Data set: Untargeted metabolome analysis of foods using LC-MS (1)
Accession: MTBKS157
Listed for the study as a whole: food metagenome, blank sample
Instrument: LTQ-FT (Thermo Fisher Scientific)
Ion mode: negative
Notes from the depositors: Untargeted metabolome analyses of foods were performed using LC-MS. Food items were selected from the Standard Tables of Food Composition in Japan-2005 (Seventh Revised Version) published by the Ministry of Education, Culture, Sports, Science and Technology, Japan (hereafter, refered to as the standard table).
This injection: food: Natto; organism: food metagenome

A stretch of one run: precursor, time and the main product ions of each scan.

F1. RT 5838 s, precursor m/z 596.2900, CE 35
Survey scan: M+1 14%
279.269: 100; 415.288: 51; 315.157: 38; 241.089: 38; 416.382: 9;
223.073: 4

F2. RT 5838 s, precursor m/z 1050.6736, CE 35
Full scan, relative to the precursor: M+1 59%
1032.657: 100; 1014.676: 15; 692.645: 9; 708.721: 8

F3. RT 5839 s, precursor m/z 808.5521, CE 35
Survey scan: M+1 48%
279.238: 100; 546.357: 17

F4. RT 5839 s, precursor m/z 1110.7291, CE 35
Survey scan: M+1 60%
1092.638: 100; 1093.664: 50; 696.562: 23; 452.358: 21; 339.278: 14;
908.448: 10; 697.591: 8; 926.553: 6; 453.402: 6; 1074.629: 4;
909.539: 4

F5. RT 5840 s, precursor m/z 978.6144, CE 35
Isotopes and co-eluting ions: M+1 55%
960.578: 100; 942.523: 14; 678.543: 10; 650.509: 9; 452.342: 5;
339.270: 5

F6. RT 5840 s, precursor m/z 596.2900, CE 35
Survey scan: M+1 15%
279.260: 100; 415.258: 50; 315.095: 33; 240.987: 33; 416.361: 8

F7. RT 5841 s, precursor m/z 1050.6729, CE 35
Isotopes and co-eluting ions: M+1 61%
1032.745: 100; 1014.675: 17; 1032.042: 13; 708.527: 9; 692.565: 9

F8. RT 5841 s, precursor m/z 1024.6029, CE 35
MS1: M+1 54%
1006.581: 100; 988.511: 19; 682.462: 13; 1005.885: 12; 664.619: 7;
339.327: 6; 470.424: 4; 794.495: 4

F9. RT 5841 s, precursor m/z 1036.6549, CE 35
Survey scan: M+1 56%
1018.642: 100; 1017.764: 41; 795.529: 18; 1000.603: 16; 694.641: 13;
813.493: 12; 796.602: 10; 794.500: 8; 974.571: 6; 992.653: 5;
693.663: 4; 814.594: 4

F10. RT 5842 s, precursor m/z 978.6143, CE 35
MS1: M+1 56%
960.574: 100; 942.692: 13; 650.519: 12; 678.608: 8; 452.357: 5;
339.356: 4

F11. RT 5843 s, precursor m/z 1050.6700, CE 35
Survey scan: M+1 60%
1032.603: 100; 1014.751: 11; 692.545: 9; 708.573: 8

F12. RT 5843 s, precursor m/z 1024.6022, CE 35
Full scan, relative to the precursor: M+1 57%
1006.501: 100; 988.565: 16; 682.516: 11; 664.607: 6; 339.268: 5

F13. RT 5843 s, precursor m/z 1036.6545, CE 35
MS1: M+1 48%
1018.646: 100; 1017.740: 39; 795.583: 17; 1000.623: 14; 694.646: 13;
796.603: 9; 974.596: 8; 813.607: 8; 992.743: 6; 794.494: 4;
677.525: 4

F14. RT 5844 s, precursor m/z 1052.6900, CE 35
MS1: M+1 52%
1034.629: 100; 1033.647: 67; 452.426: 14; 696.553: 13; 339.339: 10;
1016.668: 10; 850.438: 9; 1015.619: 8; 693.656: 5; 868.578: 5;
709.587: 4

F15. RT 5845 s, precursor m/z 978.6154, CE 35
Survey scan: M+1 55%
960.580: 100; 650.486: 15; 942.570: 15; 678.580: 6; 339.359: 5;
452.309: 4

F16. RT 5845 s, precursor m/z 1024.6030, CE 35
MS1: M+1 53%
1006.662: 100; 988.541: 19; 682.473: 13; 1005.925: 12; 664.462: 6;
470.419: 5; 339.318: 5; 794.575: 4

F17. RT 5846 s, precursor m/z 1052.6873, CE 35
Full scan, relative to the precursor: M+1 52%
1034.604: 100; 1033.652: 44; 452.392: 19; 696.531: 13; 339.242: 12;
850.578: 9; 1016.679: 7; 1015.638: 5; 808.505: 5; 868.531: 5

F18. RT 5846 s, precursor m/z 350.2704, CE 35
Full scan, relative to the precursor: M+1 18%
332.405: 100; 304.120: 30; 307.315: 16; 333.253: 10; 279.240: 8

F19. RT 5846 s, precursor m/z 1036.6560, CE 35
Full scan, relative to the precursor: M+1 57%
1018.660: 100; 1017.730: 37; 795.547: 13; 1000.646: 12; 694.595: 11;
974.634: 10; 813.581: 8; 992.614: 8; 794.669: 6; 796.611: 5;
999.840: 4; 677.584: 4

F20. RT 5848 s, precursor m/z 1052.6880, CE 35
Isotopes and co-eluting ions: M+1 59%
1034.612: 100; 1033.642: 45; 452.337: 19; 696.524: 16; 339.282: 13;
850.615: 12; 1016.734: 8; 868.546: 6; 1015.624: 5; 808.624: 5

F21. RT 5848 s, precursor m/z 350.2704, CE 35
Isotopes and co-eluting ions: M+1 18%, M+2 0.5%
306.344: 100; 332.310: 50; 262.317: 7; 219.112: 5; 152.883: 5;
240.060: 4

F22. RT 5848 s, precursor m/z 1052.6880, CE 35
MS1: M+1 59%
1034.644: 100; 1035.635: 56; 452.368: 25; 339.263: 16; 696.523: 15;
850.523: 12; 697.558: 10; 868.530: 6; 453.390: 6; 851.585: 6;
1016.617: 5; 1017.635: 5

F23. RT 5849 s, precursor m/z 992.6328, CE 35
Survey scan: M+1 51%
974.565: 100; 650.523: 21; 956.591: 12

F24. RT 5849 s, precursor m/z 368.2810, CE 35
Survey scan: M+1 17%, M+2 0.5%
338.353: 100; 294.307: 11; 306.341: 8

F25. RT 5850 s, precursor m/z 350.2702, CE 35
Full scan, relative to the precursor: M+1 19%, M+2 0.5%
306.299: 100; 332.397: 57; 278.209: 32; 252.312: 21; 320.148: 4

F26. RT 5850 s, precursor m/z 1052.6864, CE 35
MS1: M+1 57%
1034.635: 100; 1035.725: 58; 452.359: 23; 696.548: 20; 339.210: 16;
850.505: 12; 697.545: 10; 453.410: 7; 851.514: 7; 1016.681: 7;
868.611: 6; 1017.711: 5; 808.521: 4

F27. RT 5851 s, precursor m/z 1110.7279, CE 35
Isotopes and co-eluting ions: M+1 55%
1092.646: 100; 1091.623: 60; 452.395: 28; 696.531: 27; 885.567: 20;
339.298: 16; 908.650: 15; 697.520: 8; 907.648: 7; 884.541: 7;
453.360: 7; 926.689: 6; 886.647: 5; 1074.636: 5; 494.329: 5;
867.551: 4

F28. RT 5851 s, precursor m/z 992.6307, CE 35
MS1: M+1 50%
974.582: 100; 650.524: 17; 956.606: 13; 664.578: 7; 339.342: 4

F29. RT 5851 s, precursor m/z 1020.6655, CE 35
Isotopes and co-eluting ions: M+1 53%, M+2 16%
1002.614: 100; 678.546: 16; 984.680: 13; 780.601: 5

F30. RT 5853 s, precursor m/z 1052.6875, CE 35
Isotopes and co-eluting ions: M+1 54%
1034.643: 100; 1035.641: 88; 452.403: 32; 696.542: 21; 339.238: 21;
697.552: 16; 850.505: 12; 453.406: 11; 868.563: 8; 851.623: 8;
1016.674: 7; 1017.775: 6; 869.670: 6; 808.656: 5; 340.361: 5;
794.471: 4; 512.440: 4

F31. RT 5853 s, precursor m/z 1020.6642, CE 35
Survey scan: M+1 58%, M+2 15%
1002.600: 100; 678.552: 17; 984.561: 14; 780.528: 4

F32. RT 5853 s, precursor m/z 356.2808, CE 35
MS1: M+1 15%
312.300: 100; 268.286: 10; 294.332: 7

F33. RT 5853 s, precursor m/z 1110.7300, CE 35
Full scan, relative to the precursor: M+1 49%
1092.637: 100; 1091.642: 72; 452.314: 27; 885.556: 23; 696.552: 21;
339.228: 14; 697.502: 12; 453.340: 9; 908.495: 8; 884.596: 7;
907.557: 6; 886.603: 6; 926.481: 5; 867.476: 4

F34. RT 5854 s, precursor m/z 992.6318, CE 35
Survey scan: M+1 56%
974.598: 100; 956.590: 13; 650.564: 11; 664.571: 8; 452.399: 5

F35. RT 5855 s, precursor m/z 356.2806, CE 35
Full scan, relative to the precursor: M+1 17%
312.287: 100; 268.359: 10; 294.282: 7

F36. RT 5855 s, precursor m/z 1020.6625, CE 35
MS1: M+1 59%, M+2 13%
1002.623: 100; 678.607: 16; 984.734: 13

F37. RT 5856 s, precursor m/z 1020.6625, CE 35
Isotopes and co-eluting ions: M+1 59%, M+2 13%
1002.665: 100; 1003.627: 66; 678.565: 17; 984.637: 12; 985.630: 10;
679.614: 10; 339.275: 5; 776.481: 4

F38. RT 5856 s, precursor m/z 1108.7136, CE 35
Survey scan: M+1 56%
1090.585: 100; 1091.597: 77; 884.490: 33; 696.566: 29; 452.360: 27;
339.236: 18; 885.651: 17; 697.550: 16; 906.495: 11; 924.594: 8;
453.448: 7; 794.489: 7; 494.343: 6; 907.588: 6; 866.628: 5;
512.428: 4

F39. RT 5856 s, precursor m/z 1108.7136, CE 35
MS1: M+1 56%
1091.627: 100; 1092.599: 72; 452.388: 20; 885.545: 19; 696.538: 19;
339.239: 16; 697.524: 16; 453.409: 12; 907.555: 9; 884.489: 8;
925.702: 5; 908.581: 4; 867.571: 4; 512.453: 4

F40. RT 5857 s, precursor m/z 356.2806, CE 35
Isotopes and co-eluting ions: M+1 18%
312.301: 100; 268.355: 12; 294.305: 7

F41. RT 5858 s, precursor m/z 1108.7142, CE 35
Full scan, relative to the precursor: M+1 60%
1090.676: 100; 696.551: 26; 884.662: 26; 452.370: 23; 339.352: 14;
906.515: 10; 924.602: 5; 866.566: 5; 1072.696: 4

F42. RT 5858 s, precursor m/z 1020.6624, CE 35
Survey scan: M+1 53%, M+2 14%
1002.664: 100; 1003.646: 58; 678.593: 18; 984.650: 13; 985.740: 8;
679.554: 7; 339.292: 5

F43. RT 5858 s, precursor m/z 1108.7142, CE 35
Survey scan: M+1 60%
1090.614: 100; 1091.694: 52; 696.555: 28; 452.348: 25; 884.545: 22;
339.267: 16; 697.517: 11; 906.489: 8; 885.568: 8; 924.569: 6;
907.574: 6; 453.420: 6; 794.363: 5; 866.670: 5

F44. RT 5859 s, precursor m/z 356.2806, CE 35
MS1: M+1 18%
312.343: 100; 268.423: 9; 313.320: 9; 294.408: 6

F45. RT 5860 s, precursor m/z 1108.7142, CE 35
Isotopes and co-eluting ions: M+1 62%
1090.606: 100; 696.574: 25; 452.401: 22; 884.538: 19; 339.266: 12;
906.489: 11; 924.613: 6

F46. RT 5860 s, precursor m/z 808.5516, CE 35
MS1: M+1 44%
279.283: 100; 546.448: 16

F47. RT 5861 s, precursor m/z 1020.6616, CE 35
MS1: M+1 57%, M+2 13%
1002.647: 100; 1003.623: 64; 678.602: 15; 984.637: 12; 985.732: 8;
679.591: 7; 339.307: 5

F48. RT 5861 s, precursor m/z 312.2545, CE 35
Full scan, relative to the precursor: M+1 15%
268.283: 100; 183.008: 16; 183.997: 8; 293.213: 5; 185.032: 5;
197.059: 5; 294.313: 4

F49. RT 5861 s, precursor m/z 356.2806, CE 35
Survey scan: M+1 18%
312.313: 100; 313.299: 12; 268.413: 10; 294.386: 7

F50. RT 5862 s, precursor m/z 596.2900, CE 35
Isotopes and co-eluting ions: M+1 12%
279.244: 100; 415.245: 54; 315.060: 42; 241.000: 37; 280.281: 15;
416.375: 8; 316.100: 5

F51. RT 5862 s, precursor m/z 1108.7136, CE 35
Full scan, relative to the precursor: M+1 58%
1090.600: 100; 696.600: 23; 452.341: 21; 884.647: 14; 339.206: 12;
906.502: 11; 494.305: 4; 1072.672: 4; 924.489: 4

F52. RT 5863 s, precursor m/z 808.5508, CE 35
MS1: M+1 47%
279.303: 100; 546.402: 15

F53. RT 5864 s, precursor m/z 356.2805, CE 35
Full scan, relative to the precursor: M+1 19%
312.336: 100; 313.285: 15; 268.405: 10; 294.385: 6

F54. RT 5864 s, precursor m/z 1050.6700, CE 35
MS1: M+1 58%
1032.564: 100; 708.554: 15; 452.381: 11; 1014.613: 9; 794.519: 9;
776.508: 6

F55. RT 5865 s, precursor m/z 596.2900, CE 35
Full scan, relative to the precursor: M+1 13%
279.239: 100; 415.271: 49; 315.155: 43; 240.982: 39; 416.280: 9

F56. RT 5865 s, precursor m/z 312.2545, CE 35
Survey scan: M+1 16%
182.903: 100; 185.028: 23; 183.963: 15; 196.980: 14; 253.284: 11;
170.121: 8; 200.022: 6; 269.253: 5; 199.119: 4

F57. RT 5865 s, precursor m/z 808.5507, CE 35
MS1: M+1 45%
279.250: 100; 546.393: 16

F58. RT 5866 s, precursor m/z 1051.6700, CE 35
1032.639: 100; 1033.619: 78; 708.559: 14; 452.339: 14; 794.549: 9;
1014.697: 9; 709.593: 9; 1015.740: 6; 776.536: 6

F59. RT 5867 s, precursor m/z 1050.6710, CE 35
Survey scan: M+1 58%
1032.620: 100; 708.574: 16; 452.363: 11; 1014.725: 10; 794.492: 9;
776.495: 6

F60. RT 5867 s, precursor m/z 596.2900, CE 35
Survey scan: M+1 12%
279.242: 100; 415.278: 52; 315.090: 43; 241.086: 43; 280.326: 19;
416.286: 9; 222.965: 5

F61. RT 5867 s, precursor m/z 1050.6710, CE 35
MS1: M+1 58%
1032.668: 100; 1033.666: 86; 708.582: 15; 452.402: 14; 794.539: 10;
709.642: 9; 1015.657: 9; 1014.692: 8; 776.505: 7; 795.569: 5;
453.464: 5

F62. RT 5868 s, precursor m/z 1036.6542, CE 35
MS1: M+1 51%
1018.554: 100; 1000.587: 20; 694.668: 8; 339.352: 4

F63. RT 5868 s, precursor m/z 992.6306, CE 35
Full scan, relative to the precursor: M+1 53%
974.620: 100; 975.576: 45; 664.562: 13; 956.654: 11; 650.549: 11;
957.656: 7; 452.370: 6; 651.542: 6; 665.567: 5; 339.244: 5
